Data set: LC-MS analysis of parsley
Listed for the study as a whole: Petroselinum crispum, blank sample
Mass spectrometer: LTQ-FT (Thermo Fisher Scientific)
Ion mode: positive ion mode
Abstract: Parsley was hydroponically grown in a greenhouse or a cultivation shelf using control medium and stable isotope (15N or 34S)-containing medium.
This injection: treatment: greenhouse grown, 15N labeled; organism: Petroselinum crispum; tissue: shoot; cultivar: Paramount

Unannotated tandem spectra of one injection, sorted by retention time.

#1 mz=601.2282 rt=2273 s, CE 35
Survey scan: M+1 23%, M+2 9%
mz 439.3183 i 130; mz 565.3421 i 83; mz 583.2328 i 999; mz 584.3052 i 44

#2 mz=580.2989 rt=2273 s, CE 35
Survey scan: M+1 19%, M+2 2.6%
mz 234.8556 i 37; mz 365.0380 i 429; mz 366.0925 i 999; mz 526.9126 i 113; mz 527.9547 i 616

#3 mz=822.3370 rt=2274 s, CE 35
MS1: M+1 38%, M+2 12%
mz 598.5313 i 360; mz 608.5628 i 421; mz 616.7243 i 541; mz 636.9836 i 800; mz 642.3311 i 692; mz 646.3983 i 491; mz 660.4266 i 560; mz 690.1908 i 512; mz 740.5239 i 415; mz 760.3221 i 370; mz 761.0406 i 366; mz 774.0356 i 366; mz 786.1715 i 319; mz 804.0624 i 999; mz 805.3441 i 903

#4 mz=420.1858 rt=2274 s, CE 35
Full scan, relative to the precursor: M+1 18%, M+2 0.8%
mz 126.8962 i 41; mz 132.8897 i 48; mz 149.9244 i 52; mz 158.8742 i 40; mz 175.1557 i 143; mz 205.0910 i 36; mz 206.0247 i 55; mz 222.1626 i 36; mz 222.9724 i 387; mz 224.0202 i 384; mz 240.1770 i 91; mz 240.9702 i 64; mz 241.8667 i 122; mz 270.8428 i 291; mz 271.8821 i 191; mz 276.9209 i 57; mz 289.2197 i 260; mz 294.8170 i 928; mz 295.9542 i 999; mz 377.2137 i 50; mz 403.2741 i 376; mz 403.9822 i 253

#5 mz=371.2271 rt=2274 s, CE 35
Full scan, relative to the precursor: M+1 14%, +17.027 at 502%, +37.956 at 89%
mz 132.9723 i 999; mz 177.0483 i 722; mz 209.2631 i 108; mz 220.9578 i 216; mz 239.1664 i 40; mz 265.1156 i 171; mz 283.1863 i 281; mz 309.1478 i 39; mz 327.2195 i 271; mz 353.0866 i 240

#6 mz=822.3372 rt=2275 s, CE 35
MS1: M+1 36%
mz 624.3112 i 340; mz 625.2523 i 264; mz 660.3145 i 999; mz 740.9662 i 484; mz 778.2794 i 508; mz 786.4191 i 270; mz 790.3343 i 234

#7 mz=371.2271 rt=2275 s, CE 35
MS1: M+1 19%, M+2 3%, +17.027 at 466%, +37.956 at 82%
mz 133.0731 i 999; mz 175.1122 i 31; mz 177.0656 i 652; mz 191.0470 i 35; mz 209.1190 i 98; mz 221.1114 i 221; mz 239.1868 i 72; mz 265.0350 i 186; mz 283.2119 i 352; mz 309.0476 i 42; mz 327.2637 i 303; mz 353.0865 i 147

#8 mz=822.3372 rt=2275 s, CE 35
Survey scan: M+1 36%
mz 309.2418 i 147; mz 357.2831 i 117; mz 441.5215 i 232; mz 443.2620 i 98; mz 459.1682 i 219; mz 465.1491 i 274; mz 481.5134 i 579; mz 499.2161 i 365; mz 526.9678 i 169; mz 553.3633 i 545; mz 571.4752 i 138; mz 575.4069 i 221; mz 603.1404 i 117; mz 632.9963 i 191; mz 661.1570 i 726; mz 693.3757 i 513; mz 709.5802 i 170; mz 732.9628 i 229; mz 747.1061 i 128; mz 779.5887 i 299; mz 787.3037 i 117; mz 805.2166 i 999

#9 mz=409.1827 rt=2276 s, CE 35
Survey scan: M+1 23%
mz 139.0709 i 109; mz 150.9664 i 72; mz 162.9847 i 34; mz 203.0958 i 67; mz 214.9490 i 134; mz 233.2870 i 66; mz 234.1933 i 91; mz 247.1054 i 999; mz 261.2545 i 737; mz 268.1885 i 81; mz 279.3096 i 104; mz 328.1559 i 119; mz 336.9602 i 43; mz 350.9497 i 72; mz 355.0816 i 180; mz 363.3400 i 215; mz 365.3703 i 39; mz 391.2281 i 784

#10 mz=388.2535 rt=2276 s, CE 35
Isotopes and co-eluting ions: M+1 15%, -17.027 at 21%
mz 371.1715 i 155; mz 372.2030 i 999

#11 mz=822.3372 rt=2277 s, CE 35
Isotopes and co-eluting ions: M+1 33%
mz 463.5324 i 224; mz 486.8625 i 127; mz 529.1065 i 270; mz 552.8008 i 369; mz 570.9020 i 185; mz 585.5323 i 146; mz 604.3602 i 270; mz 621.6567 i 362; mz 625.1392 i 223; mz 635.0263 i 423; mz 643.3272 i 175; mz 647.4345 i 559; mz 660.7765 i 630; mz 661.5992 i 211; mz 665.4966 i 320; mz 705.6637 i 284; mz 708.9896 i 154; mz 737.5299 i 211; mz 739.2051 i 136; mz 779.5235 i 999; mz 791.2502 i 624; mz 805.4372 i 127

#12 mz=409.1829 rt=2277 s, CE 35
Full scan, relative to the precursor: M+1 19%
mz 156.9392 i 89; mz 182.8281 i 73; mz 234.1467 i 47; mz 235.1989 i 141; mz 246.1221 i 236; mz 261.2195 i 629; mz 266.9070 i 183; mz 274.1928 i 73; mz 277.1503 i 171; mz 285.0850 i 146; mz 302.9285 i 162; mz 319.1338 i 63; mz 325.1754 i 159; mz 346.3207 i 95; mz 347.1713 i 79; mz 351.1687 i 93; mz 361.2404 i 265; mz 377.1333 i 145; mz 390.1094 i 457; mz 391.1038 i 999

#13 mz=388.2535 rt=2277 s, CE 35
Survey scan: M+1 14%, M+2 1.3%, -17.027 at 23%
mz 371.4026 i 230; mz 372.2011 i 999

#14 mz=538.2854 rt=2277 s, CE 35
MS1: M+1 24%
mz 174.0418 i 162; mz 209.1392 i 814; mz 210.1283 i 705; mz 226.9329 i 495; mz 228.0520 i 433; mz 299.1317 i 93; mz 339.1645 i 98; mz 342.2097 i 253; mz 358.9371 i 150; mz 371.2000 i 250; mz 372.4276 i 111; mz 377.0700 i 707; mz 389.2072 i 226; mz 389.9776 i 248; mz 409.2985 i 96; mz 442.9888 i 95; mz 446.3398 i 132; mz 448.8388 i 100; mz 495.2154 i 550; mz 504.3755 i 104; mz 520.5372 i 268; mz 521.2603 i 999

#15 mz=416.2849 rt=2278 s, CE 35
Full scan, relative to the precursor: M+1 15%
mz 371.2315 i 999

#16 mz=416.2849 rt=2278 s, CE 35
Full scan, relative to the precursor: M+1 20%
mz 371.2038 i 999

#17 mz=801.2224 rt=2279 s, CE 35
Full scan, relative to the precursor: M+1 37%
mz 271.0731 i 999

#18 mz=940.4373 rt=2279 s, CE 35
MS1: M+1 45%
mz 477.2935 i 347; mz 609.4113 i 484; mz 612.2485 i 260; mz 675.3300 i 192; mz 676.2335 i 999; mz 741.2097 i 261; mz 742.3957 i 827; mz 782.6343 i 776; mz 808.1050 i 819; mz 851.8746 i 174; mz 916.8832 i 746; mz 922.0307 i 517

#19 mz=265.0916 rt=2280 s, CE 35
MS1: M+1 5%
mz 116.9306 i 31; mz 132.8954 i 31; mz 145.0458 i 132; mz 157.0394 i 63; mz 163.0568 i 68; mz 173.0545 i 60; mz 175.0978 i 137; mz 199.2259 i 36; mz 229.0099 i 355; mz 247.1155 i 999; mz 250.1419 i 39

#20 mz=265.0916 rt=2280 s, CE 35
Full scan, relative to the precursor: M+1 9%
mz 145.1678 i 78; mz 146.9593 i 34; mz 157.1369 i 35; mz 163.0731 i 112; mz 173.1123 i 31; mz 175.0995 i 122; mz 199.2020 i 38; mz 222.0562 i 39; mz 223.2331 i 40; mz 229.0612 i 375; mz 235.0695 i 33; mz 247.1353 i 999

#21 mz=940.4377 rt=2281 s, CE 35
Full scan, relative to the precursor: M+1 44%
mz 346.1229 i 677; mz 381.3568 i 605; mz 478.4811 i 629; mz 543.1043 i 406; mz 549.5021 i 621; mz 609.2233 i 380; mz 632.4080 i 315; mz 650.8149 i 410; mz 675.1414 i 882; mz 676.0435 i 961; mz 705.4605 i 999; mz 718.0460 i 363; mz 730.3918 i 243; mz 741.0792 i 291; mz 742.4232 i 897; mz 808.3127 i 339; mz 809.3700 i 310; mz 850.1526 i 437; mz 908.3731 i 573

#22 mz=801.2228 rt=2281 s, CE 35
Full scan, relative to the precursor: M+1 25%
mz 271.0822 i 999

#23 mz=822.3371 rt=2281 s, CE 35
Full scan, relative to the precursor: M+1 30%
mz 422.2828 i 375; mz 505.5270 i 56; mz 540.6823 i 60; mz 575.9653 i 46; mz 613.7753 i 56; mz 623.2175 i 999; mz 690.2603 i 102; mz 700.4307 i 46; mz 707.9152 i 82; mz 710.2564 i 79; mz 748.8392 i 56; mz 788.4935 i 115; mz 806.5287 i 83

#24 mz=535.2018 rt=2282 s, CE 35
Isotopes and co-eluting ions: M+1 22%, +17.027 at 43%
mz 229.2615 i 141; mz 245.0917 i 117; mz 265.1932 i 117; mz 283.0107 i 97; mz 287.0259 i 498; mz 354.9915 i 797; mz 356.0860 i 624; mz 359.4088 i 155; mz 371.3400 i 201; mz 386.7571 i 182; mz 403.2740 i 153; mz 413.4284 i 97; mz 427.2359 i 174; mz 463.9935 i 316; mz 475.2067 i 190; mz 481.1685 i 363; mz 482.0863 i 204; mz 498.5280 i 129; mz 499.3344 i 148; mz 507.0237 i 100; mz 517.1039 i 999; mz 517.7709 i 118

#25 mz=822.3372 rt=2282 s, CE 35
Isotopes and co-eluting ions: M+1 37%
mz 312.1521 i 34; mz 315.2846 i 67; mz 386.8506 i 58; mz 420.4396 i 110; mz 422.3224 i 244; mz 567.9677 i 169; mz 576.5320 i 64; mz 608.5156 i 105; mz 614.1472 i 39; mz 616.1609 i 37; mz 623.0805 i 999; mz 626.4676 i 37; mz 642.7606 i 85; mz 647.6592 i 85; mz 649.6555 i 79; mz 661.1924 i 90; mz 690.5252 i 101; mz 692.0630 i 61; mz 748.3237 i 61; mz 778.8920 i 75; mz 788.4725 i 89; mz 806.3886 i 37

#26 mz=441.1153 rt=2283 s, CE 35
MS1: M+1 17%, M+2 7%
mz 174.9485 i 119; mz 253.2695 i 41; mz 276.0145 i 57; mz 277.2988 i 48; mz 283.1800 i 45; mz 309.1987 i 999; mz 319.1291 i 38; mz 326.6536 i 81; mz 381.0150 i 71; mz 383.2779 i 120; mz 391.0231 i 67; mz 396.8095 i 102; mz 402.8250 i 35; mz 405.0683 i 68; mz 423.2120 i 456

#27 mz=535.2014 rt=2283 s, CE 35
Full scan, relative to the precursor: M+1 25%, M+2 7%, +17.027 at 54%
mz 265.1862 i 83; mz 287.0995 i 396; mz 308.9708 i 110; mz 327.2913 i 209; mz 351.1717 i 68; mz 355.1396 i 143; mz 356.1849 i 280; mz 359.1347 i 157; mz 371.0904 i 153; mz 393.9930 i 79; mz 405.2672 i 114; mz 413.3347 i 219; mz 414.3584 i 78; mz 450.0016 i 85; mz 464.4395 i 75; mz 475.4402 i 121; mz 481.0970 i 178; mz 482.1209 i 269; mz 489.1946 i 97; mz 490.8997 i 133; mz 499.6078 i 87; mz 517.3377 i 999

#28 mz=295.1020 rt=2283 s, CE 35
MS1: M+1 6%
mz 96.9766 i 290; mz 102.9127 i 65; mz 114.8752 i 669; mz 117.0933 i 45; mz 131.0125 i 63; mz 133.0517 i 252; mz 145.0258 i 621; mz 151.0168 i 391; mz 175.0305 i 218; mz 181.0613 i 199; mz 198.9766 i 272; mz 204.9370 i 156; mz 211.2045 i 57; mz 217.2067 i 53; mz 233.2087 i 258; mz 234.9969 i 125; mz 241.1074 i 358; mz 248.9967 i 70; mz 258.3249 i 117; mz 258.9978 i 999; mz 277.1856 i 908; mz 280.2307 i 84

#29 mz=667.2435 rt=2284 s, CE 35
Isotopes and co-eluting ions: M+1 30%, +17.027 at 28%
mz 283.6934 i 202; mz 301.2253 i 107; mz 319.2964 i 114; mz 355.0874 i 103; mz 357.2949 i 105; mz 465.7264 i 531; mz 482.0557 i 102; mz 487.3583 i 257; mz 490.1033 i 126; mz 497.0696 i 112; mz 503.3104 i 200; mz 505.3437 i 158; mz 515.8481 i 134; mz 535.1923 i 420; mz 546.6220 i 103; mz 551.3374 i 146; mz 615.3397 i 187; mz 623.1205 i 247; mz 631.0972 i 105; mz 635.2326 i 230; mz 637.3063 i 104; mz 649.1758 i 999

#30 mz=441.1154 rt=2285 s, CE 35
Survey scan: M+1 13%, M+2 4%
mz 207.9728 i 35; mz 239.1836 i 71; mz 289.0851 i 68; mz 295.1385 i 36; mz 309.0526 i 999; mz 321.3565 i 35; mz 369.2326 i 43; mz 382.4191 i 49; mz 397.4018 i 96; mz 408.1583 i 66; mz 423.4830 i 176

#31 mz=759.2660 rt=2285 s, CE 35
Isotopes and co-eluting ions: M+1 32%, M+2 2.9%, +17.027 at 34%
mz 242.0993 i 171; mz 287.1144 i 704; mz 288.1350 i 301; mz 289.3555 i 482; mz 297.1612 i 134; mz 301.3267 i 127; mz 315.0090 i 322; mz 321.2354 i 203; mz 357.9255 i 120; mz 429.3004 i 114; mz 487.4066 i 232; mz 521.2956 i 120; mz 539.1508 i 154; mz 577.4431 i 208; mz 583.4182 i 342; mz 597.2349 i 221; mz 682.6237 i 144; mz 695.5615 i 245; mz 705.3284 i 175; mz 727.0563 i 190; mz 741.3085 i 999; mz 746.8553 i 191

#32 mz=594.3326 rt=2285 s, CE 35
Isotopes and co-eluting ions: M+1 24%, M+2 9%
mz 341.2003 i 129; mz 415.2292 i 999

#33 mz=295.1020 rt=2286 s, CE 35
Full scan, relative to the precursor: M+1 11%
mz 97.0274 i 209; mz 102.9243 i 74; mz 115.0094 i 451; mz 133.0296 i 515; mz 144.9298 i 171; mz 150.9796 i 679; mz 155.1300 i 58; mz 174.9200 i 81; mz 177.0594 i 104; mz 181.1006 i 134; mz 195.1836 i 57; mz 199.0393 i 74; mz 204.8143 i 130; mz 217.0636 i 170; mz 222.9847 i 80; mz 233.1470 i 312; mz 235.0564 i 129; mz 241.0659 i 280; mz 249.1502 i 178; mz 259.0671 i 542; mz 266.9430 i 163; mz 277.1834 i 999

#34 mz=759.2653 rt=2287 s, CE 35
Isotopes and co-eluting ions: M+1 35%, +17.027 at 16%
mz 253.1265 i 130; mz 287.2130 i 530; mz 288.1728 i 688; mz 289.3264 i 254; mz 356.9636 i 291; mz 403.0329 i 168; mz 422.9765 i 121; mz 446.9875 i 111; mz 476.8894 i 227; mz 511.1193 i 180; mz 512.1927 i 190; mz 517.2896 i 126; mz 557.8046 i 484; mz 561.2318 i 352; mz 573.0283 i 156; mz 579.0724 i 110; mz 581.0880 i 111; mz 583.3025 i 110; mz 597.7209 i 107; mz 651.6971 i 172; mz 669.6249 i 162; mz 741.0892 i 999

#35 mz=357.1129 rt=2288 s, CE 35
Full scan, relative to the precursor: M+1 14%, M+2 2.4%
mz 136.8917 i 194; mz 151.0690 i 57; mz 153.1019 i 58; mz 165.1290 i 35; mz 171.1140 i 36; mz 172.9895 i 98; mz 207.1324 i 37; mz 236.7358 i 52; mz 248.2875 i 41; mz 255.0097 i 38; mz 259.1479 i 60; mz 295.2667 i 66; mz 297.3161 i 66; mz 311.1697 i 179; mz 312.3207 i 74; mz 314.2376 i 33; mz 321.2159 i 321; mz 327.1359 i 109; mz 329.3995 i 77; mz 339.2713 i 999; mz 342.2583 i 36

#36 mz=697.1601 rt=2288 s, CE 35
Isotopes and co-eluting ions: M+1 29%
mz 287.0737 i 999; mz 329.1227 i 68; mz 449.0355 i 585; mz 517.0824 i 66; mz 535.0828 i 194

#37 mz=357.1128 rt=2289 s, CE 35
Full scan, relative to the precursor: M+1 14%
mz 123.0788 i 52; mz 137.0294 i 218; mz 148.9242 i 74; mz 177.0123 i 91; mz 195.0935 i 96; mz 223.1559 i 71; mz 233.1698 i 51; mz 237.0756 i 46; mz 255.2113 i 37; mz 279.2897 i 128; mz 279.9228 i 48; mz 295.0165 i 46; mz 297.3409 i 42; mz 301.1587 i 70; mz 306.7609 i 43; mz 313.0932 i 64; mz 315.3182 i 94; mz 321.2569 i 61; mz 327.1803 i 31; mz 329.1730 i 133; mz 339.3104 i 999

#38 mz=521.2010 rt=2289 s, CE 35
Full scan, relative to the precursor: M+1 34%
mz 161.0903 i 42; mz 195.2219 i 42; mz 221.0024 i 37; mz 235.1540 i 30; mz 291.2048 i 34; mz 311.1415 i 32; mz 323.1057 i 93; mz 341.1074 i 999; mz 342.2291 i 724; mz 345.0970 i 34; mz 358.9371 i 65; mz 371.3965 i 57; mz 439.5026 i 96; mz 440.1729 i 161; mz 503.2692 i 144

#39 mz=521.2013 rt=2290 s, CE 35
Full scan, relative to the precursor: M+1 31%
mz 161.0317 i 46; mz 163.1434 i 39; mz 196.1586 i 41; mz 216.9765 i 30; mz 239.2230 i 34; mz 311.1819 i 66; mz 322.9781 i 64; mz 341.1247 i 999; mz 342.1630 i 673; mz 359.3305 i 41; mz 389.0482 i 31; mz 439.6516 i 70; mz 440.2757 i 109; mz 457.0650 i 32; mz 461.2069 i 46; mz 485.2795 i 33; mz 503.3144 i 78

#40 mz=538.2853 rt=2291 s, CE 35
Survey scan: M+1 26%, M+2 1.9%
mz 159.1100 i 37; mz 190.9501 i 44; mz 209.0303 i 53; mz 226.9197 i 105; mz 305.2560 i 33; mz 309.3331 i 37; mz 341.0781 i 55; mz 344.9480 i 70; mz 362.4184 i 33; mz 377.2243 i 446; mz 393.3063 i 34; mz 406.1224 i 63; mz 419.2430 i 101; mz 453.3376 i 69; mz 471.1788 i 34; mz 474.0840 i 46; mz 479.2709 i 189; mz 495.1626 i 999; mz 502.1828 i 124; mz 505.2564 i 36; mz 520.4275 i 390; mz 521.3238 i 170

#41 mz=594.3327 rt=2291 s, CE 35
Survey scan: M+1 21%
mz 341.0887 i 109; mz 415.1168 i 999

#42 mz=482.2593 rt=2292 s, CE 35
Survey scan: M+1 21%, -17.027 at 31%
mz 188.0655 i 103; mz 189.0874 i 360; mz 204.1677 i 152; mz 205.0818 i 350; mz 260.1629 i 589; mz 261.2217 i 999; mz 276.1149 i 789; mz 277.2825 i 651; mz 318.6992 i 178; mz 332.6819 i 268; mz 333.3096 i 201; mz 415.4071 i 122; mz 416.1733 i 123; mz 423.3709 i 126; mz 424.3737 i 945; mz 425.4326 i 172; mz 436.7360 i 231; mz 447.1824 i 320; mz 463.6669 i 334; mz 464.3532 i 727; mz 465.1779 i 266; mz 473.8119 i 120

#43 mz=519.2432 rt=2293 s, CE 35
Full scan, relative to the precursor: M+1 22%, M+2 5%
mz 188.9946 i 41; mz 197.1536 i 37; mz 224.9567 i 43; mz 239.2382 i 64; mz 240.1667 i 36; mz 253.0851 i 808; mz 254.2039 i 999; mz 271.1049 i 137; mz 285.1468 i 39; mz 293.2218 i 32; mz 306.9670 i 104; mz 339.1903 i 59; mz 357.2547 i 46; mz 387.0432 i 38; mz 421.3502 i 33; mz 430.3103 i 43; mz 461.0751 i 32; mz 472.5282 i 44; mz 474.8130 i 32; mz 475.4360 i 32; mz 501.1766 i 346

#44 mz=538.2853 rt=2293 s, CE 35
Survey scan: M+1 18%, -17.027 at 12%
mz 209.1057 i 38; mz 226.9152 i 47; mz 319.3837 i 39; mz 376.2461 i 68; mz 377.2477 i 168; mz 393.2252 i 50; mz 412.2217 i 46; mz 417.1860 i 36; mz 419.1901 i 60; mz 453.3687 i 47; mz 479.2576 i 248; mz 495.1235 i 999; mz 502.2867 i 49; mz 502.9334 i 39; mz 520.2150 i 274; mz 521.2551 i 88

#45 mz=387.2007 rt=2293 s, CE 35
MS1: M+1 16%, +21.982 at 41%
mz 113.1061 i 114; mz 119.0116 i 106; mz 167.0469 i 999; mz 193.2276 i 192; mz 211.0507 i 266; mz 225.0475 i 206; mz 265.1908 i 102; mz 286.1542 i 125; mz 301.2886 i 181; mz 306.9828 i 299; mz 314.1969 i 260; mz 323.0681 i 190; mz 329.1807 i 481; mz 337.1725 i 98; mz 339.1100 i 112; mz 341.3282 i 125; mz 342.8208 i 291; mz 351.2912 i 174; mz 360.2560 i 93; mz 369.1718 i 301; mz 371.3093 i 81; mz 378.3136 i 79

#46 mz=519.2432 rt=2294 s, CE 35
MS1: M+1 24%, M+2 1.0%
mz 189.1575 i 32; mz 239.0001 i 31; mz 239.9837 i 31; mz 247.0032 i 87; mz 253.0800 i 941; mz 254.1539 i 999; mz 271.0506 i 169; mz 306.8724 i 137; mz 339.2587 i 61; mz 357.1501 i 87; mz 367.0028 i 48; mz 373.1633 i 37; mz 387.1169 i 51; mz 397.1672 i 34; mz 399.3005 i 50; mz 431.4440 i 45; mz 446.9539 i 34; mz 465.3528 i 47; mz 475.3994 i 53; mz 483.1219 i 82; mz 501.1094 i 417; mz 501.9830 i 35

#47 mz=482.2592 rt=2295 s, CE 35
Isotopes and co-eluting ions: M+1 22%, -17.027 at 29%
mz 188.1731 i 94; mz 189.2400 i 195; mz 205.2509 i 207; mz 248.9918 i 133; mz 259.0742 i 66; mz 260.2404 i 419; mz 261.2556 i 366; mz 267.1332 i 214; mz 275.0317 i 194; mz 276.1581 i 471; mz 277.1619 i 585; mz 280.9921 i 93; mz 303.0318 i 140; mz 320.1490 i 83; mz 320.8625 i 67; mz 332.8197 i 376; mz 418.4739 i 90; mz 424.2479 i 416; mz 446.7436 i 168; mz 464.2577 i 999; mz 465.1298 i 247; mz 473.0021 i 191

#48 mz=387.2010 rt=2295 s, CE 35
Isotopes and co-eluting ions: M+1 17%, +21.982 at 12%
mz 121.0598 i 63; mz 126.8547 i 89; mz 167.1158 i 999; mz 181.0757 i 108; mz 193.1980 i 134; mz 207.1325 i 189; mz 211.0636 i 380; mz 273.1478 i 106; mz 284.9745 i 78; mz 301.1238 i 154; mz 314.3162 i 380; mz 317.3297 i 69; mz 323.1725 i 120; mz 326.3405 i 68; mz 329.0519 i 257; mz 340.2259 i 525; mz 341.0706 i 253; mz 343.1729 i 90; mz 351.3417 i 132; mz 359.2365 i 126; mz 360.4311 i 74; mz 369.2990 i 299

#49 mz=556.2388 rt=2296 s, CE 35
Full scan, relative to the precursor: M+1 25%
mz 301.1290 i 162; mz 308.3228 i 258; mz 311.3242 i 121; mz 323.1642 i 294; mz 341.1121 i 641; mz 358.7844 i 238; mz 375.4423 i 159; mz 379.3840 i 661; mz 380.2499 i 999; mz 394.2195 i 455; mz 408.9059 i 179; mz 410.2759 i 251; mz 485.1745 i 197; mz 503.2851 i 159; mz 511.5843 i 463; mz 512.4100 i 253; mz 518.2446 i 142; mz 519.3717 i 354; mz 520.7051 i 867; mz 537.4243 i 306; mz 538.2418 i 549; mz 539.7049 i 133

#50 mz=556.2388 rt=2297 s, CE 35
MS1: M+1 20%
mz 198.9132 i 185; mz 208.1908 i 182; mz 271.2170 i 165; mz 311.0704 i 198; mz 331.2386 i 188; mz 341.2120 i 950; mz 361.3114 i 185; mz 374.4016 i 147; mz 377.0903 i 234; mz 379.3171 i 486; mz 380.2245 i 999; mz 386.0181 i 162; mz 394.0662 i 377; mz 402.3144 i 147; mz 489.9935 i 192; mz 497.2870 i 135; mz 501.7720 i 140; mz 512.0264 i 167; mz 520.0416 i 236; mz 520.9576 i 719; mz 537.0682 i 391; mz 538.3115 i 339

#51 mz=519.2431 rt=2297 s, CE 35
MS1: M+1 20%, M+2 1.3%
mz 195.1054 i 67; mz 253.0945 i 51; mz 254.0013 i 33; mz 255.2151 i 48; mz 341.0976 i 999; mz 352.9915 i 97; mz 371.1421 i 73; mz 439.2175 i 48; mz 502.1420 i 36

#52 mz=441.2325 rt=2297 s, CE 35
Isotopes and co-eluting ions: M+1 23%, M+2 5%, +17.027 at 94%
mz 157.1023 i 89; mz 175.1149 i 404; mz 235.1960 i 71; mz 240.0828 i 123; mz 277.1760 i 45; mz 278.9143 i 49; mz 285.2071 i 42; mz 287.1664 i 35; mz 295.1489 i 63; mz 309.0382 i 238; mz 319.2472 i 284; mz 326.8190 i 41; mz 347.1626 i 34; mz 359.1804 i 39; mz 368.0512 i 85; mz 374.0493 i 37; mz 375.3891 i 242; mz 395.1871 i 58; mz 396.1415 i 39; mz 397.1385 i 127; mz 423.2173 i 999; mz 432.1623 i 54

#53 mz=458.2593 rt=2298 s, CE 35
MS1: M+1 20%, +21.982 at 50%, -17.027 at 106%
mz 197.1184 i 176; mz 221.0810 i 274; mz 230.9724 i 140; mz 240.7612 i 154; mz 278.2053 i 130; mz 282.8880 i 104; mz 288.1827 i 84; mz 311.2917 i 86; mz 326.2478 i 87; mz 340.0858 i 91; mz 341.2902 i 153; mz 345.0239 i 125; mz 362.9058 i 92; mz 377.0772 i 227; mz 384.0579 i 111; mz 392.2316 i 305; mz 414.3197 i 139; mz 422.3994 i 103; mz 428.2057 i 291; mz 440.2371 i 999; mz 441.1346 i 141; mz 449.3195 i 696

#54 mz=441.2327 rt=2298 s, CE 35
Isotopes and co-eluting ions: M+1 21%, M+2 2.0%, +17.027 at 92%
mz 148.9785 i 44; mz 156.9777 i 61; mz 175.1184 i 366; mz 225.0102 i 44; mz 239.9938 i 50; mz 253.0994 i 60; mz 289.0412 i 75; mz 291.2774 i 54; mz 305.2089 i 52; mz 309.1314 i 268; mz 319.0296 i 392; mz 321.1676 i 113; mz 323.1101 i 46; mz 375.2233 i 179; mz 377.2055 i 80; mz 385.4131 i 41; mz 405.0205 i 99; mz 411.3734 i 43; mz 423.2529 i 999; mz 426.0916 i 82; mz 426.9763 i 85; mz 432.0222 i 154

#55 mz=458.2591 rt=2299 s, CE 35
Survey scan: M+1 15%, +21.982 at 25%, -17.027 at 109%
mz 179.0639 i 100; mz 205.2175 i 58; mz 251.1037 i 101; mz 264.2187 i 61; mz 272.0668 i 59; mz 279.0535 i 83; mz 296.3109 i 107; mz 302.1894 i 64; mz 308.8495 i 115; mz 326.1461 i 279; mz 334.2123 i 75; mz 338.2787 i 144; mz 363.1071 i 100; mz 376.0613 i 74; mz 377.1539 i 187; mz 388.2082 i 68; mz 392.1342 i 157; mz 414.4388 i 240; mz 415.2924 i 198; mz 427.0487 i 87; mz 440.2560 i 999; mz 441.1026 i 116

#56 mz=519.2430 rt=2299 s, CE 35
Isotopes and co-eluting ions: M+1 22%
mz 176.9872 i 32; mz 191.0497 i 35; mz 195.1445 i 118; mz 234.9774 i 38; mz 253.1175 i 79; mz 254.1830 i 33; mz 255.1598 i 51; mz 341.1329 i 999; mz 352.9003 i 98; mz 371.2297 i 82; mz 380.8091 i 34

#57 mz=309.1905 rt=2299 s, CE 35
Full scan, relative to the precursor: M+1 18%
mz 136.9567 i 91; mz 146.9959 i 429; mz 155.1878 i 57; mz 159.1454 i 60; mz 164.9992 i 153; mz 171.0684 i 67; mz 187.1248 i 75; mz 192.8464 i 97; mz 203.1164 i 67; mz 238.2014 i 86; mz 247.2704 i 58; mz 249.2809 i 71; mz 263.0931 i 149; mz 265.1040 i 100; mz 273.1815 i 135; mz 277.2337 i 54; mz 278.1394 i 59; mz 281.1505 i 115; mz 291.1147 i 999; mz 292.1801 i 89; mz 293.9833 i 56; mz 300.2563 i 73

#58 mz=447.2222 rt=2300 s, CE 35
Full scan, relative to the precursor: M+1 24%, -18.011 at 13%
mz 161.1127 i 73; mz 187.0701 i 67; mz 199.1319 i 247; mz 251.1348 i 54; mz 255.0913 i 67; mz 267.1544 i 105; mz 269.0745 i 161; mz 285.0811 i 482; mz 298.2156 i 384; mz 298.9386 i 54; mz 303.2020 i 293; mz 317.3817 i 110; mz 326.9927 i 55; mz 337.3448 i 124; mz 345.2172 i 236; mz 385.1871 i 523; mz 398.9109 i 62; mz 403.3985 i 77; mz 411.1994 i 89; mz 417.0294 i 89; mz 429.2594 i 999; mz 437.3332 i 54

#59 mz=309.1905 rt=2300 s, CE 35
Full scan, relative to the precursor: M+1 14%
mz 143.1860 i 57; mz 147.0107 i 374; mz 165.0462 i 264; mz 175.1210 i 70; mz 187.0583 i 53; mz 193.1348 i 87; mz 199.1816 i 66; mz 207.0394 i 58; mz 213.0153 i 112; mz 222.9305 i 66; mz 235.1006 i 180; mz 236.8448 i 179; mz 243.0147 i 75; mz 249.1495 i 449; mz 251.0244 i 72; mz 258.9395 i 78; mz 273.2665 i 105; mz 279.3056 i 132; mz 281.1874 i 398; mz 282.2352 i 175; mz 291.1411 i 999; mz 294.1693 i 140

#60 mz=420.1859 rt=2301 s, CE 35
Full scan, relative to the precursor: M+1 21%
mz 205.0258 i 528; mz 217.0170 i 228; mz 222.9613 i 220; mz 235.1903 i 143; mz 239.2167 i 176; mz 257.9168 i 87; mz 270.9052 i 431; mz 276.2949 i 198; mz 277.1317 i 345; mz 342.3912 i 284; mz 358.2852 i 98; mz 359.2622 i 221; mz 360.2517 i 294; mz 374.2258 i 99; mz 379.3606 i 598; mz 385.7400 i 172; mz 402.0954 i 999; mz 403.2120 i 131; mz 405.3339 i 153; mz 406.2562 i 165
